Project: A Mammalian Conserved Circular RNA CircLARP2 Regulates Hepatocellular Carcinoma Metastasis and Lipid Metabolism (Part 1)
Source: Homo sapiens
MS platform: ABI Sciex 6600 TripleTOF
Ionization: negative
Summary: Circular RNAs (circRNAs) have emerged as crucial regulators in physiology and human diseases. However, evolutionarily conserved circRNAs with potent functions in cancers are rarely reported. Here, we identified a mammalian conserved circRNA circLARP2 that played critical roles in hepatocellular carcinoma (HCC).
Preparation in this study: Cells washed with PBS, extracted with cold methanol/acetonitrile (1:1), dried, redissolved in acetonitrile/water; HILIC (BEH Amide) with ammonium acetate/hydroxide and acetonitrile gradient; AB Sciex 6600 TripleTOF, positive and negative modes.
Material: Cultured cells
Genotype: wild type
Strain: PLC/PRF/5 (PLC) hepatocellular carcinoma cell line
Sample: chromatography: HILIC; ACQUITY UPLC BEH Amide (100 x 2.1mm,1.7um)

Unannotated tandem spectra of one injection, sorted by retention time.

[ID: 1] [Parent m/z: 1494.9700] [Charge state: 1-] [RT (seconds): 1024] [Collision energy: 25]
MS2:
m/z = 281.2498, rel_int = 100;
m/z = 1426.9740, rel_int = 58;
m/z = 255.2340, rel_int = 56;
m/z = 152.9959, rel_int = 40;
m/z = 282.2562, rel_int = 20;
m/z = 215.9977, rel_int = 20;
m/z = 912.1976, rel_int = 18;
m/z = 256.2383, rel_int = 16;
m/z = 761.6215, rel_int = 15;
m/z = 134.9394, rel_int = 14
END

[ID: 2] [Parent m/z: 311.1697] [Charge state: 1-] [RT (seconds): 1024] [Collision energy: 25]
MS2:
m/z = 311.1696, rel_int = 100;
m/z = 174.9561, rel_int = 77;
m/z = 146.9607, rel_int = 8;
m/z = 267.0301, rel_int = 4;
m/z = 223.0400, rel_int = 4;
m/z = 241.0508, rel_int = 3
END

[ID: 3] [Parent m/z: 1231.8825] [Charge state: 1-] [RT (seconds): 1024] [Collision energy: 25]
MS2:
m/z = 112.9850, rel_int = 100;
m/z = 301.9555, rel_int = 27;
m/z = 305.2832, rel_int = 14;
m/z = 78.9923, rel_int = 11
END

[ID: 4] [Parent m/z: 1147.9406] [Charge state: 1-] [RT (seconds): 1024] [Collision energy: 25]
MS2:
m/z = 301.9510, rel_int = 100;
m/z = 281.2495, rel_int = 54;
m/z = 307.2637, rel_int = 47;
m/z = 1087.9105, rel_int = 46;
m/z = 838.2709, rel_int = 39;
m/z = 283.8431, rel_int = 37;
m/z = 1099.8213, rel_int = 37
END

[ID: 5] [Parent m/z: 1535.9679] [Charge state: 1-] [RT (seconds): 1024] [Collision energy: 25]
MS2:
m/z = 281.2498, rel_int = 100;
m/z = 336.4904, rel_int = 49;
m/z = 417.2364, rel_int = 47;
m/z = 406.3686, rel_int = 42;
m/z = 696.9041, rel_int = 40;
m/z = 164.9130, rel_int = 34;
m/z = 123.4145, rel_int = 33
END

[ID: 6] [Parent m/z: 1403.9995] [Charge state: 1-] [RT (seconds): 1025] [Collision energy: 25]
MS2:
m/z = 255.2338, rel_int = 100;
m/z = 281.2496, rel_int = 52;
m/z = 152.9955, rel_int = 42;
m/z = 391.2271, rel_int = 40;
m/z = 673.4846, rel_int = 36;
m/z = 78.9582, rel_int = 26;
m/z = 409.2378, rel_int = 15;
m/z = 1404.0023, rel_int = 12;
m/z = 417.2430, rel_int = 9;
m/z = 809.4767, rel_int = 4
END

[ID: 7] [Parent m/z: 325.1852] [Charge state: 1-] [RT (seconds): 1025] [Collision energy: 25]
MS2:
m/z = 325.1855, rel_int = 100;
m/z = 189.0075, rel_int = 3;
m/z = 246.0723, rel_int = 2;
m/z = 259.8680, rel_int = 2
END

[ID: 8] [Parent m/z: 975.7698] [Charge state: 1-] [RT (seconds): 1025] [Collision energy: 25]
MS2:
m/z = 301.9018, rel_int = 100;
m/z = 633.2920, rel_int = 38;
m/z = 188.0998, rel_int = 31;
m/z = 178.8267, rel_int = 30;
m/z = 522.6139, rel_int = 28
END

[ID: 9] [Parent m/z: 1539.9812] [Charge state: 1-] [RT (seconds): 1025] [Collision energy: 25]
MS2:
m/z = 281.2500, rel_int = 100;
m/z = 436.9982, rel_int = 68;
m/z = 436.8949, rel_int = 64;
m/z = 293.4584, rel_int = 59;
m/z = 258.3720, rel_int = 58;
m/z = 217.8214, rel_int = 57;
m/z = 582.5406, rel_int = 56;
m/z = 110.3621, rel_int = 56;
m/z = 457.5012, rel_int = 55
END

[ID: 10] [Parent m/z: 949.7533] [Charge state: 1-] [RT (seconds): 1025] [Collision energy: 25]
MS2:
m/z = 533.0358, rel_int = 100;
m/z = 217.0044, rel_int = 92;
m/z = 201.7606, rel_int = 87;
m/z = 142.8592, rel_int = 86;
m/z = 213.9787, rel_int = 84;
m/z = 410.2040, rel_int = 82;
m/z = 447.9698, rel_int = 79;
m/z = 83.9903, rel_int = 74;
m/z = 389.4714, rel_int = 73;
m/z = 96.9429, rel_int = 71
END

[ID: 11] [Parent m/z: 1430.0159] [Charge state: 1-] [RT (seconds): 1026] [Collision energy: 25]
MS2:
m/z = 281.2495, rel_int = 100;
m/z = 152.9955, rel_int = 47;
m/z = 255.2337, rel_int = 44;
m/z = 78.9582, rel_int = 28;
m/z = 417.2425, rel_int = 27;
m/z = 391.2274, rel_int = 17;
m/z = 673.4839, rel_int = 17;
m/z = 699.5004, rel_int = 16;
m/z = 1430.0134, rel_int = 12;
m/z = 253.2183, rel_int = 8;
m/z = 435.2541, rel_int = 8;
m/z = 283.2651, rel_int = 7;
m/z = 409.2369, rel_int = 7
END

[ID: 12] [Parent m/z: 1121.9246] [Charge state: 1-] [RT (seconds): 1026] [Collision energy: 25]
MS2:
m/z = 1061.9039, rel_int = 100;
m/z = 281.2497, rel_int = 50;
m/z = 779.6463, rel_int = 48;
m/z = 168.0430, rel_int = 41;
m/z = 777.6332, rel_int = 24;
m/z = 283.2658, rel_int = 23;
m/z = 78.9581, rel_int = 15
END

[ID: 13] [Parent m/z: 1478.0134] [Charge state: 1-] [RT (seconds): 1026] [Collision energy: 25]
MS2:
m/z = 281.2496, rel_int = 100;
m/z = 1478.0144, rel_int = 19;
m/z = 417.2420, rel_int = 18;
m/z = 152.9956, rel_int = 18;
m/z = 857.4756, rel_int = 18;
m/z = 78.9582, rel_int = 6;
m/z = 283.2645, rel_int = 5;
m/z = 279.2338, rel_int = 5
END

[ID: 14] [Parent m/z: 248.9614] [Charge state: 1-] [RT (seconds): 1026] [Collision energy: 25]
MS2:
m/z = 112.9849, rel_int = 100
END

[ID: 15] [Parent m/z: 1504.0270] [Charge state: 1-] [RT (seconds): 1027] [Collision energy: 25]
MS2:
m/z = 281.2504, rel_int = 100;
m/z = 279.2349, rel_int = 43;
m/z = 301.9474, rel_int = 42;
m/z = 716.4604, rel_int = 31;
m/z = 119.6594, rel_int = 30;
m/z = 309.2807, rel_int = 26;
m/z = 358.7007, rel_int = 25;
m/z = 354.8186, rel_int = 25;
m/z = 451.5642, rel_int = 24;
m/z = 162.9927, rel_int = 23;
m/z = 198.2822, rel_int = 22;
m/z = 120.8246, rel_int = 22
END

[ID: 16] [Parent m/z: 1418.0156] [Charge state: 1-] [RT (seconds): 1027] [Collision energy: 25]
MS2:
m/z = 255.2339, rel_int = 100;
m/z = 281.2498, rel_int = 72;
m/z = 152.9956, rel_int = 70;
m/z = 269.2495, rel_int = 61;
m/z = 78.9582, rel_int = 44;
m/z = 391.2280, rel_int = 33;
m/z = 673.4837, rel_int = 29;
m/z = 687.4973, rel_int = 28;
m/z = 405.2429, rel_int = 18;
m/z = 1418.0104, rel_int = 17;
m/z = 417.2437, rel_int = 12;
m/z = 409.2381, rel_int = 11;
m/z = 423.2551, rel_int = 9;
m/z = 295.2657, rel_int = 7;
m/z = 96.9689, rel_int = 6;
m/z = 241.9374, rel_int = 6;
m/z = 132.1002, rel_int = 5;
m/z = 248.7229, rel_int = 5;
m/z = 818.2687, rel_int = 5;
m/z = 729.5065, rel_int = 4;
m/z = 347.4109, rel_int = 4
END

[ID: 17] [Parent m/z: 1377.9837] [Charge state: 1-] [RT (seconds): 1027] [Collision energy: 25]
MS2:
m/z = 255.2333, rel_int = 100;
m/z = 152.9953, rel_int = 33;
m/z = 391.2270, rel_int = 29;
m/z = 281.2492, rel_int = 27;
m/z = 647.4670, rel_int = 19;
m/z = 301.9507, rel_int = 18;
m/z = 1377.9692, rel_int = 16;
m/z = 78.9581, rel_int = 16;
m/z = 409.2382, rel_int = 11;
m/z = 673.4821, rel_int = 10;
m/z = 808.4008, rel_int = 10;
m/z = 710.7690, rel_int = 8;
m/z = 303.8729, rel_int = 8;
m/z = 533.5407, rel_int = 8;
m/z = 1105.9995, rel_int = 8;
m/z = 479.2679, rel_int = 7;
m/z = 159.0199, rel_int = 6
END

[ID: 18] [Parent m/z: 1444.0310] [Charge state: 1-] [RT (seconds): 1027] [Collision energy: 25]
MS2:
m/z = 281.2498, rel_int = 100;
m/z = 152.9955, rel_int = 55;
m/z = 78.9582, rel_int = 31;
m/z = 269.2496, rel_int = 30;
m/z = 417.2441, rel_int = 25;
m/z = 1444.0400, rel_int = 16;
m/z = 255.2351, rel_int = 16;
m/z = 699.4995, rel_int = 16;
m/z = 405.2431, rel_int = 11;
m/z = 687.5003, rel_int = 10;
m/z = 435.2540, rel_int = 10;
m/z = 295.2654, rel_int = 9;
m/z = 391.2254, rel_int = 8;
m/z = 267.2350, rel_int = 7;
m/z = 423.2496, rel_int = 5;
m/z = 713.5173, rel_int = 5;
m/z = 253.2175, rel_int = 5
END

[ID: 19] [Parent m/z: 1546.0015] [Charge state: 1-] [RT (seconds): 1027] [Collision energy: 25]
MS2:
m/z = 281.2495, rel_int = 100;
m/z = 1478.0000, rel_int = 33;
m/z = 417.2457, rel_int = 17;
m/z = 857.4746, rel_int = 17;
m/z = 152.9952, rel_int = 16;
m/z = 409.7749, rel_int = 11;
m/z = 287.4846, rel_int = 10
END

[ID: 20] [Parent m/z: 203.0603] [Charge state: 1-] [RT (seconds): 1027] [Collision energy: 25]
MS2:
m/z = 161.0129, rel_int = 100;
m/z = 203.0591, rel_int = 22;
m/z = 114.9380, rel_int = 14;
m/z = 160.8927, rel_int = 10;
m/z = 118.9657, rel_int = 7;
m/z = 156.9990, rel_int = 4;
m/z = 158.9973, rel_int = 4
END

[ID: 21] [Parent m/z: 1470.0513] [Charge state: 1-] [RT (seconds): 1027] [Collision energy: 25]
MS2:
m/z = 281.2498, rel_int = 100;
m/z = 152.9954, rel_int = 37;
m/z = 417.2418, rel_int = 26;
m/z = 295.2649, rel_int = 21;
m/z = 78.9581, rel_int = 20;
m/z = 699.4917, rel_int = 10;
m/z = 282.2515, rel_int = 10;
m/z = 191.7880, rel_int = 7;
m/z = 255.2335, rel_int = 7;
m/z = 821.3458, rel_int = 7
END

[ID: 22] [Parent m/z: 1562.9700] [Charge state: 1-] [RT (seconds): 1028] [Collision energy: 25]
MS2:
m/z = 281.2496, rel_int = 100;
m/z = 255.2335, rel_int = 56;
m/z = 867.6060, rel_int = 50;
m/z = 975.1141, rel_int = 49;
m/z = 216.4600, rel_int = 45;
m/z = 112.1625, rel_int = 42;
m/z = 126.5463, rel_int = 42;
m/z = 89.1276, rel_int = 41;
m/z = 303.3054, rel_int = 38;
m/z = 407.0209, rel_int = 38;
m/z = 535.0690, rel_int = 36;
m/z = 116.2553, rel_int = 36;
m/z = 151.0938, rel_int = 35;
m/z = 80.0218, rel_int = 32
END

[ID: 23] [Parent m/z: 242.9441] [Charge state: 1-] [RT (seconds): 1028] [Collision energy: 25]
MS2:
m/z = 174.9559, rel_int = 100;
m/z = 146.9608, rel_int = 26
END

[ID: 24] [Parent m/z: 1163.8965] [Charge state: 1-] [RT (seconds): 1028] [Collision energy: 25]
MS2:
m/z = 112.9850, rel_int = 100;
m/z = 215.9075, rel_int = 6;
m/z = 259.9289, rel_int = 4;
m/z = 215.9274, rel_int = 4
END

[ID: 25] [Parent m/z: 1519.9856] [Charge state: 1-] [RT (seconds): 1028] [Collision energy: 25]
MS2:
m/z = 281.2495, rel_int = 100;
m/z = 1451.9825, rel_int = 56;
m/z = 255.2338, rel_int = 28;
m/z = 152.9955, rel_int = 27;
m/z = 1243.4163, rel_int = 18;
m/z = 1427.8032, rel_int = 16;
m/z = 112.1527, rel_int = 15;
m/z = 185.4813, rel_int = 14;
m/z = 229.7232, rel_int = 13;
m/z = 158.0362, rel_int = 13;
m/z = 95.9970, rel_int = 12
END

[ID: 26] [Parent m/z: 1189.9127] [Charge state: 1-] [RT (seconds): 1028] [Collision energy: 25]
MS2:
m/z = 112.9850, rel_int = 100;
m/z = 215.1489, rel_int = 31;
m/z = 215.1695, rel_int = 21;
m/z = 746.0062, rel_int = 16;
m/z = 441.2084, rel_int = 15;
m/z = 235.8852, rel_int = 15;
m/z = 192.9207, rel_int = 15;
m/z = 233.0811, rel_int = 14;
m/z = 540.7435, rel_int = 14;
m/z = 383.1783, rel_int = 14;
m/z = 194.7720, rel_int = 14;
m/z = 141.0155, rel_int = 13
END

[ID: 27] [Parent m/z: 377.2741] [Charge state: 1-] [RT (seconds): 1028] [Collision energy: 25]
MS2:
m/z = 104.9537, rel_int = 100;
m/z = 309.7343, rel_int = 85;
m/z = 253.4476, rel_int = 80;
m/z = 191.0538, rel_int = 69
END

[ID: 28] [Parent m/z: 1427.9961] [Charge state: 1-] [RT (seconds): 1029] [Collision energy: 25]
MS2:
m/z = 281.2495, rel_int = 100;
m/z = 152.9954, rel_int = 53;
m/z = 253.2180, rel_int = 39;
m/z = 78.9581, rel_int = 28;
m/z = 417.2438, rel_int = 23;
m/z = 255.2341, rel_int = 22;
m/z = 1427.9965, rel_int = 18;
m/z = 279.2340, rel_int = 17;
m/z = 671.4721, rel_int = 13;
m/z = 389.2120, rel_int = 11;
m/z = 699.4950, rel_int = 10;
m/z = 435.2552, rel_int = 8;
m/z = 282.2536, rel_int = 8;
m/z = 256.2380, rel_int = 7;
m/z = 415.2292, rel_int = 6;
m/z = 391.2262, rel_int = 6;
m/z = 407.2243, rel_int = 4;
m/z = 832.4636, rel_int = 4
END

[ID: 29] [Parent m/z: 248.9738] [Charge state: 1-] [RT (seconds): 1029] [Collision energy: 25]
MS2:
m/z = 248.9739, rel_int = 100;
m/z = 112.9849, rel_int = 85
END

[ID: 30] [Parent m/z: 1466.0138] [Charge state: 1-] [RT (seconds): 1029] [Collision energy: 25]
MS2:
m/z = 281.2501, rel_int = 100;
m/z = 1466.0228, rel_int = 42;
m/z = 857.4792, rel_int = 29;
m/z = 152.9956, rel_int = 28;
m/z = 255.2359, rel_int = 23;
m/z = 417.2456, rel_int = 23;
m/z = 269.2494, rel_int = 20;
m/z = 295.2667, rel_int = 15;
m/z = 283.2661, rel_int = 14;
m/z = 845.4559, rel_int = 13;
m/z = 198.0822, rel_int = 12;
m/z = 267.2332, rel_int = 11;
m/z = 773.0884, rel_int = 11;
m/z = 421.0651, rel_int = 10;
m/z = 150.9444, rel_int = 10
END
